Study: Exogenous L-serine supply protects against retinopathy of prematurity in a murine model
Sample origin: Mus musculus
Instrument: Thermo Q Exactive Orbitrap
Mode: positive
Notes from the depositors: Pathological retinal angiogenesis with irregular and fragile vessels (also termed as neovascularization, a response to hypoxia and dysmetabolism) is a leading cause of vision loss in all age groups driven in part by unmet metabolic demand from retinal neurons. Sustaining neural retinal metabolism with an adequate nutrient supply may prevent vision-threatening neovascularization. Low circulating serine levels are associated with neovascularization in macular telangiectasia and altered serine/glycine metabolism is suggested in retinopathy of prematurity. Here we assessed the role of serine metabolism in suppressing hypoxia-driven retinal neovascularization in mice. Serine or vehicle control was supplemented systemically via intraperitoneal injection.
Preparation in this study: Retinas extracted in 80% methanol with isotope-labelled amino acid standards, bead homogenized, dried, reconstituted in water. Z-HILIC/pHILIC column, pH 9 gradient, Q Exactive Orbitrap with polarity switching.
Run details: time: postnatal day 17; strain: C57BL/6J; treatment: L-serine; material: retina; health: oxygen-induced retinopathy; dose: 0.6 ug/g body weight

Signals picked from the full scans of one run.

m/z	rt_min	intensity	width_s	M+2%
102.0915	0.16	1.1e5	26	-
87.0444	0.16	1.0e5	6	-
108.0808	0.16	7.6e4	9	-
322.8461	0.16	2.4e4	6	-
88.1124	0.16	2.3e4	13	-
103.9552	0.19	1.2e5	9	-
105.9534	0.19	5.7e4	6	-
167.1060	0.19	4.0e4	10	-
192.8870	0.19	3.4e4	15	-
139.0175	0.19	3.3e4	25	-
194.8852	0.19	3.1e4	14	-
74.0850	0.19	2.4e4	9	-
195.0868	0.19	2.2e4	19	-
228.2314	0.21	4.1e4	82	-
145.0131	0.21	3.3e4	10	-
268.1030	0.21	3.2e4	160	-
144.9494	0.21	3.1e4	9	-
536.1638	0.21	2.8e4	15	32
303.2154	0.21	2.6e4	39	-
190.0501	0.24	2.9e4	148	-
186.1845	0.28	2.9e4	95	-
115.0947	0.30	3.9e4	178	-
281.0473	0.37	7.4e4	146	-
112.0506	0.46	1.9e5	160	-
104.1071	0.46	6.3e4	174	-
263.0367	0.46	3.9e4	142	-
144.9503	0.46	3.5e4	19	-
224.0940	0.50	5.9e4	154	-
349.0733	0.53	7.1e4	148	-
84.0560	0.79	2.3e5	5	-
97.0763	0.79	2.3e5	5	-
87.0557	0.79	2.1e5	5	-
113.0710	0.79	1.8e5	5	-
75.0558	0.79	1.7e5	5	-
137.0818	0.79	1.7e5	5	-
102.0664	0.79	1.6e5	5	-
117.0658	0.79	1.6e5	5	-
126.0660	0.79	1.2e5	5	-
128.0816	0.79	1.1e5	5	-
89.0713	0.79	1.1e5	5	-
136.0866	0.79	9.5e4	5	-
151.0973	0.79	9.3e4	5	-
154.0969	0.79	9.0e4	5	-
116.0818	0.79	8.7e4	8	-
115.0866	0.79	8.0e4	5	-
156.0762	0.79	7.8e4	5	-
155.0921	0.79	7.8e4	7	-
95.0607	0.79	7.7e4	5	-
103.0868	0.79	7.3e4	5	-
141.0767	0.79	6.6e4	5	-
139.0974	0.79	6.1e4	5	-
131.0812	0.79	5.9e4	7	-
123.0664	0.79	5.6e4	5	-
167.0921	0.79	5.4e4	5	-
179.0920	0.79	5.3e4	5	-
170.0919	0.79	4.9e4	5	-
142.0971	0.79	4.6e4	5	-
103.0504	0.79	4.6e4	8	-
145.0967	0.79	4.6e4	7	-
153.0765	0.79	4.5e4	5	-
193.1076	0.79	4.1e4	5	-
144.0763	0.79	4.1e4	7	-
181.1076	0.79	3.9e4	9	-
126.1024	0.79	3.9e4	5	-
138.1022	0.79	3.9e4	5	-
142.0607	0.79	3.8e4	5	-
165.0765	0.79	3.7e4	5	-
99.0668	0.79	3.6e4	5	-
129.0656	0.79	3.6e4	5	-
91.0505	0.79	3.5e4	8	-
143.0812	0.79	3.5e4	8	-
164.0925	0.79	3.1e4	5	-
197.1024	0.79	3.1e4	11	-
99.0920	0.79	3.0e4	5	-
168.0761	0.79	2.3e4	9	-
145.0137	0.81	3.6e4	28	-
103.9553	0.86	1.3e5	18	-
172.0962	0.86	3.3e4	164	-
105.9535	0.88	5.2e4	42	-
140.0814	0.99	1.7e5	5	-
137.0818	0.99	1.3e5	8	-
155.0922	0.99	3.6e4	5	-
144.0764	0.99	2.6e4	8	-
147.9832	1.03	7.5e4	175	-
103.9553	1.06	1.5e5	9	-
105.9535	1.16	5.7e4	25	-
103.9554	1.21	1.3e5	9	-
144.9496	1.25	3.6e4	33	-
110.0714	1.32	2.1e5	12	-
137.0819	1.32	1.6e5	5	-
151.0975	1.32	6.5e4	5	-
156.0763	1.32	5.4e4	7	-
167.0922	1.32	4.7e4	11	-
179.0921	1.32	4.3e4	5	-
153.0766	1.32	4.2e4	12	-
124.0505	1.32	3.1e4	5	-
134.0710	1.32	2.7e4	12	-
165.0766	1.32	2.7e4	12	-
183.0870	1.32	2.4e4	11	-
194.1030	1.32	2.3e4	5	-
181.1078	1.32	2.3e4	5	-
103.9553	1.36	1.3e5	10	-
145.0139	1.36	3.4e4	13	-
87.0557	1.41	9.0e4	5	-
75.0558	1.41	8.6e4	15	-
117.0658	1.41	7.8e4	5	-
128.0816	1.41	6.7e4	5	-
102.0664	1.41	6.1e4	5	-
155.0922	1.41	4.2e4	5	-
141.0768	1.41	4.0e4	12	-
142.0608	1.41	3.7e4	5	-
129.0656	1.41	3.5e4	12	-
131.0813	1.41	3.3e4	11	-
144.0764	1.41	3.1e4	5	-
91.0506	1.41	3.1e4	5	-
116.0818	1.41	3.0e4	5	-
72.0449	1.41	2.5e4	34	-
141.0655	1.41	2.4e4	5	-
100.0396	1.41	2.3e4	13	-
142.0972	1.41	2.3e4	13	-
115.0502	1.41	2.2e4	13	-
140.0814	1.57	2.5e5	7	-
74.0605	1.57	2.2e5	163	-
112.0870	1.57	2.1e5	19	-
84.0560	1.57	2.1e5	17	-
87.0557	1.57	1.6e5	7	-
75.0558	1.57	1.4e5	7	-
113.0710	1.57	1.3e5	17	-
117.0658	1.57	1.2e5	5	-
102.0664	1.57	1.1e5	7	-
126.0660	1.57	1.0e5	17	-
128.0816	1.57	9.2e4	7	-
88.0509	1.57	8.6e4	152	-
154.0969	1.57	7.5e4	7	-
89.0713	1.57	6.9e4	7	-
141.0767	1.57	6.4e4	7	-
156.0762	1.57	6.2e4	17	-
103.0867	1.57	6.0e4	7	-
151.0974	1.57	5.9e4	11	-
116.0818	1.57	5.8e4	7	-
115.0866	1.57	5.7e4	7	-
155.0922	1.57	5.5e4	7	-
170.0918	1.57	5.4e4	17	-
167.0921	1.57	5.1e4	7	-
144.0764	1.57	5.1e4	5	-
131.0812	1.57	4.3e4	7	-
99.0668	1.57	4.2e4	16	-
139.0975	1.57	4.2e4	7	-
103.0504	1.57	4.1e4	8	-
142.0971	1.57	4.0e4	7	-
145.0968	1.57	3.1e4	7	-
99.0919	1.57	3.1e4	8	-
181.1076	1.57	3.0e4	7	-
143.0811	1.57	2.7e4	7	-
158.0918	1.57	2.7e4	7	-
100.0871	1.57	2.6e4	7	-
126.1024	1.57	2.6e4	7	-
169.1078	1.57	2.4e4	15	-
197.1025	1.57	2.3e4	11	-
130.0971	1.57	2.3e4	9	-
145.0130	1.66	3.7e4	80	-
145.9851	1.79	1.7e5	172	-
105.9535	1.79	5.5e4	8	-
144.9495	1.81	3.8e4	28	-
122.0712	1.86	2.1e5	5	-
137.0818	1.86	1.6e5	5	-
151.0975	1.86	6.7e4	5	-
123.0664	1.86	5.8e4	9	-
179.0921	1.86	5.0e4	5	-
156.0763	1.86	4.9e4	9	-
149.0817	1.86	4.8e4	5	-
153.0765	1.86	4.2e4	5	-
163.0973	1.86	4.1e4	5	-
141.0768	1.86	3.8e4	5	-
142.0608	1.86	3.3e4	5	-
139.0975	1.86	2.9e4	8	-
124.0504	1.86	2.9e4	5	-
197.1025	1.86	2.5e4	7	-
164.0813	1.86	2.4e4	5	-
164.0926	1.86	2.4e4	11	-
139.0611	1.86	2.4e4	8	-
209.1025	1.86	2.3e4	11	-
175.0973	1.86	2.2e4	5	-
103.9553	1.92	1.5e5	34	-
130.9662	1.99	4.2e4	153	-
145.0139	1.99	3.5e4	21	-
197.9877	2.01	1.2e5	148	-
103.9554	2.21	1.5e5	16	-
239.0004	2.29	7.7e4	141	-
307.0264	2.38	4.4e4	143	-
267.0340	2.38	2.5e4	146	-
120.0111	2.43	1.2e5	165	-
229.0495	2.45	1.8e5	139	-
103.9554	2.45	1.4e5	13	-
121.9661	2.47	9.3e4	154	-
199.0081	2.47	3.6e4	142	-
103.9554	2.58	1.4e5	27	-
152.0562	2.58	3.3e4	150	-
217.1539	2.60	2.7e4	153	-
291.0704	2.69	1.2e5	30	-
